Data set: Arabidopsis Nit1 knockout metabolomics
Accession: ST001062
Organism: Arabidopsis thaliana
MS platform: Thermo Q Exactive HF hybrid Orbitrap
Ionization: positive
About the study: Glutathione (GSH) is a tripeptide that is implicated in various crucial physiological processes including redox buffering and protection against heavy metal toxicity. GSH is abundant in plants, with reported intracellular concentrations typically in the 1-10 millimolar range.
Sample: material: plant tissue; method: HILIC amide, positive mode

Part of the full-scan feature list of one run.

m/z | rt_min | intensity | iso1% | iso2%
248.111 | 2.64 | 1.4e6 | - | -
178.090 | 2.64 | 1.4e6 | - | -
205.123 | 2.64 | 1.0e6 | - | -
319.150 | 2.64 | 1.0e6 | - | -
402.213 | 2.64 | 8.6e5 | - | -
81.034 | 2.65 | 2.1e6 | - | -
170.081 | 2.67 | 2.5e6 | 9 | -
188.092 | 2.67 | 8.7e5 | - | -
197.117 | 2.67 | 3.8e6 | 13 | -
103.058 | 2.67 | 2.4e6 | - | -
341.171 | 2.67 | 2.2e6 | 19 | 6
299.053 | 2.67 | 2.1e6 | 9 | -
132.102 | 2.67 | 1.2e6 | - | -
83.060 | 2.67 | 9.0e5 | - | -
88.076 | 2.68 | 3.7e6 | - | -
135.092 | 2.69 | 1.2e6 | - | -
147.095 | 2.69 | 1.2e6 | - | -
146.081 | 2.70 | 1.3e6 | - | -
81.034 | 2.71 | 3.3e6 | - | -
132.066 | 2.71 | 1.4e6 | - | -
125.107 | 2.71 | 2.7e6 | - | -
118.065 | 2.71 | 2.0e6 | - | -
114.055 | 2.71 | 1.4e6 | - | -
152.107 | 2.72 | 1.0e6 | - | -
80.134 | 2.74 | 2.6e6 | - | -
103.058 | 2.74 | 2.2e6 | - | -
188.118 | 2.74 | 8.8e5 | - | -
130.050 | 2.74 | 7.0e6 | - | -
387.202 | 2.74 | 6.7e6 | - | -
223.133 | 2.74 | 6.6e6 | 13 | -
369.118 | 2.74 | 5.8e6 | 20 | 4
352.151 | 2.74 | 4.9e6 | 19 | -
192.050 | 2.74 | 3.8e6 | 6 | -
266.160 | 2.74 | 1.8e6 | 12 | -
111.092 | 2.74 | 1.6e6 | - | -
139.915 | 2.74 | 1.5e6 | - | -
239.128 | 2.74 | 1.4e6 | 16 | -
124.087 | 2.74 | 1.2e6 | - | -
385.186 | 2.74 | 1.2e6 | 26 | -
173.071 | 2.74 | 1.1e6 | - | -
221.118 | 2.74 | 9.4e5 | - | -
183.065 | 2.74 | 8.1e5 | - | -
131.064 | 2.76 | 4.8e6 | - | -
156.138 | 2.77 | 9.4e5 | - | -
118.123 | 2.80 | 5.5e6 | 7 | -
114.128 | 2.80 | 4.3e6 | 6 | -
111.092 | 2.80 | 2.7e6 | 10 | -
282.155 | 2.80 | 1.7e6 | 13 | -
280.103 | 2.80 | 1.2e6 | - | -
132.138 | 2.82 | 5.8e6 | 9 | -
109.076 | 2.82 | 1.1e6 | - | -
130.050 | 2.83 | 6.8e6 | - | -
204.113 | 2.83 | 3.2e6 | - | -
181.086 | 2.83 | 1.2e6 | - | -
225.013 | 2.84 | 1.0e6 | - | -
161.111 | 2.85 | 1.7e6 | - | -
277.155 | 2.85 | 1.7e6 | - | -
298.186 | 2.86 | 5.4e6 | 14 | -
281.160 | 2.86 | 2.5e6 | 16 | -
99.092 | 2.86 | 2.2e6 | - | -
119.107 | 2.86 | 2.0e6 | - | -
225.093 | 2.86 | 1.6e6 | - | -
225.096 | 2.86 | 9.3e5 | - | -
409.111 | 2.87 | 5.9e6 | 19 | -
386.121 | 2.87 | 5.8e6 | - | -
225.063 | 2.87 | 5.1e6 | - | -
432.187 | 2.87 | 4.1e6 | 22 | -
310.150 | 2.87 | 2.8e6 | 17 | -
364.088 | 2.87 | 2.7e6 | - | -
207.054 | 2.87 | 2.5e6 | - | -
176.071 | 2.87 | 2.4e6 | 14 | -
795.232 | 2.87 | 2.1e6 | - | -
192.042 | 2.87 | 1.5e6 | - | -
225.138 | 2.87 | 1.2e6 | - | -
228.083 | 2.87 | 8.7e5 | - | -
347.061 | 2.87 | 8.3e5 | - | -
229.257 | 2.87 | 8.3e5 | - | -
142.098 | 2.87 | 2.0e6 | - | -
790.277 | 2.87 | 1.4e6 | 39 | -
811.206 | 2.87 | 9.0e5 | 47 | -
147.044 | 2.90 | 5.6e6 | 11 | -
119.049 | 2.90 | 3.4e6 | - | -
91.054 | 2.90 | 3.0e6 | 5 | -
130.123 | 2.90 | 2.1e6 | - | -
200.092 | 2.90 | 1.4e6 | - | -
265.107 | 2.90 | 1.4e6 | - | -
97.029 | 2.90 | 1.4e6 | - | -
242.103 | 2.90 | 1.0e6 | - | -
101.037 | 2.90 | 1.0e6 | - | -
366.212 | 2.90 | 1.0e6 | - | -
205.086 | 2.90 | 9.2e5 | - | -
221.008 | 2.90 | 8.6e5 | - | -
401.160 | 2.90 | 8.6e5 | - | -
293.123 | 2.90 | 8.1e5 | - | -
219.113 | 2.90 | 1.4e6 | - | -
124.087 | 2.92 | 1.4e6 | - | -
86.097 | 2.92 | 1.1e6 | - | -
436.182 | 2.93 | 1.3e6 | - | -
130.086 | 2.94 | 7.3e6 | 11 | -
406.244 | 2.95 | 6.6e6 | - | -
191.143 | 2.95 | 5.9e6 | - | -
538.229 | 2.95 | 2.5e6 | 30 | -
371.207 | 2.95 | 2.4e6 | - | -
227.164 | 2.95 | 2.3e6 | 16 | -
118.123 | 2.95 | 1.7e6 | - | -
194.118 | 2.95 | 1.2e6 | - | -
109.101 | 2.95 | 9.5e5 | - | -
568.239 | 2.95 | 9.2e5 | - | -
135.117 | 2.97 | 4.7e6 | - | -
88.076 | 2.97 | 3.5e6 | - | -
121.101 | 2.98 | 1.3e6 | - | -
101.107 | 2.98 | 1.1e6 | - | -
123.081 | 2.99 | 4.4e6 | - | -
118.065 | 2.99 | 2.4e6 | 11 | -
198.113 | 2.99 | 1.6e6 | 8 | -
195.065 | 2.99 | 1.5e6 | 9 | -
113.035 | 2.99 | 1.2e6 | - | -
133.101 | 2.99 | 1.2e6 | - | -
113.060 | 3.00 | 2.5e6 | - | -
485.166 | 3.00 | 1.3e6 | 25 | -
143.082 | 3.00 | 1.3e6 | - | -
150.100 | 3.00 | 1.3e6 | - | -
105.070 | 3.00 | 1.2e6 | - | -
342.213 | 3.00 | 1.1e6 | - | -
176.038 | 3.00 | 8.9e5 | - | -
151.148 | 3.00 | 1.0e6 | - | -
425.158 | 3.01 | 5.9e6 | 19 | 5
123.081 | 3.01 | 5.3e6 | - | -
179.143 | 3.01 | 4.8e6 | 14 | -
119.086 | 3.01 | 4.5e6 | 9 | -
165.128 | 3.01 | 3.1e6 | - | -
147.117 | 3.01 | 2.0e6 | - | -
409.184 | 3.01 | 2.0e6 | - | -
151.076 | 3.01 | 1.9e6 | 11 | -
369.191 | 3.01 | 1.4e6 | 18 | -
162.136 | 3.01 | 1.2e6 | - | -
161.092 | 3.01 | 9.6e5 | - | -
85.065 | 3.01 | 9.5e5 | - | -
433.263 | 3.01 | 9.3e5 | - | -
446.275 | 3.02 | 2.5e6 | 21 | -
204.113 | 3.04 | 3.9e6 | 12 | -
563.297 | 3.05 | 4.2e6 | 30 | 6
97.076 | 3.05 | 3.0e6 | - | -
114.091 | 3.05 | 1.4e6 | - | -
114.055 | 3.05 | 1.1e6 | - | -
146.064 | 3.05 | 4.1e6 | - | -
144.982 | 3.05 | 4.0e6 | - | -
381.114 | 3.05 | 3.6e6 | 13 | -
432.260 | 3.05 | 3.3e6 | - | -
113.060 | 3.05 | 3.1e6 | - | -
100.112 | 3.05 | 2.9e6 | - | -
346.077 | 3.05 | 2.8e6 | - | -
226.152 | 3.05 | 2.6e6 | - | -
328.197 | 3.05 | 2.5e6 | 18 | -
129.102 | 3.05 | 2.5e6 | - | -
141.041 | 3.05 | 2.2e6 | - | -
124.087 | 3.05 | 2.0e6 | - | -
197.117 | 3.05 | 1.9e6 | - | -
107.086 | 3.05 | 1.6e6 | - | -
145.052 | 3.05 | 1.5e6 | - | -
192.069 | 3.05 | 1.4e6 | - | -
296.171 | 3.05 | 1.4e6 | - | -
207.150 | 3.05 | 1.4e6 | - | -
117.057 | 3.05 | 1.3e6 | - | -
207.129 | 3.05 | 1.2e6 | - | -
96.089 | 3.05 | 1.1e6 | - | -
193.159 | 3.05 | 1.0e6 | - | -
563.224 | 3.05 | 9.8e5 | 28 | -
92.037 | 3.05 | 9.8e5 | - | -
93.070 | 3.05 | 9.7e5 | - | -
284.113 | 3.05 | 9.2e5 | - | -
350.218 | 3.05 | 8.9e5 | - | -
128.107 | 3.05 | 8.4e5 | - | -
99.081 | 3.05 | 8.2e5 | - | -
445.255 | 3.06 | 2.1e6 | 23 | -
180.102 | 3.06 | 1.5e6 | - | -
102.091 | 3.06 | 9.1e5 | - | -
148.114 | 3.07 | 1.4e6 | - | -
105.416 | 3.08 | 3.2e6 | - | -
102.821 | 3.08 | 3.2e6 | - | -
112.157 | 3.08 | 1.3e6 | - | -
103.815 | 3.08 | 2.4e6 | - | -
104.400 | 3.08 | 2.3e6 | - | -
102.822 | 3.08 | 2.0e6 | - | -
279.259 | 3.08 | 1.9e6 | - | -
416.433 | 3.09 | 4.6e6 | - | -
108.132 | 3.09 | 4.6e6 | - | -
105.418 | 3.09 | 1.2e6 | - | -
175.148 | 3.11 | 1.2e6 | - | -
104.114 | 3.12 | 2.8e6 | - | -
104.112 | 3.13 | 7.4e6 | - | -
192.160 | 3.13 | 9.6e5 | - | -
180.087 | 3.13 | 2.8e6 | 5 | -
133.079 | 3.14 | 3.6e6 | - | -
216.123 | 3.14 | 1.3e6 | - | -
102.103 | 3.14 | 1.1e6 | - | -
381.114 | 3.15 | 2.0e6 | - | -
310.150 | 3.15 | 1.7e6 | - | -
193.159 | 3.15 | 1.2e6 | - | -
145.050 | 3.15 | 1.2e6 | - | -
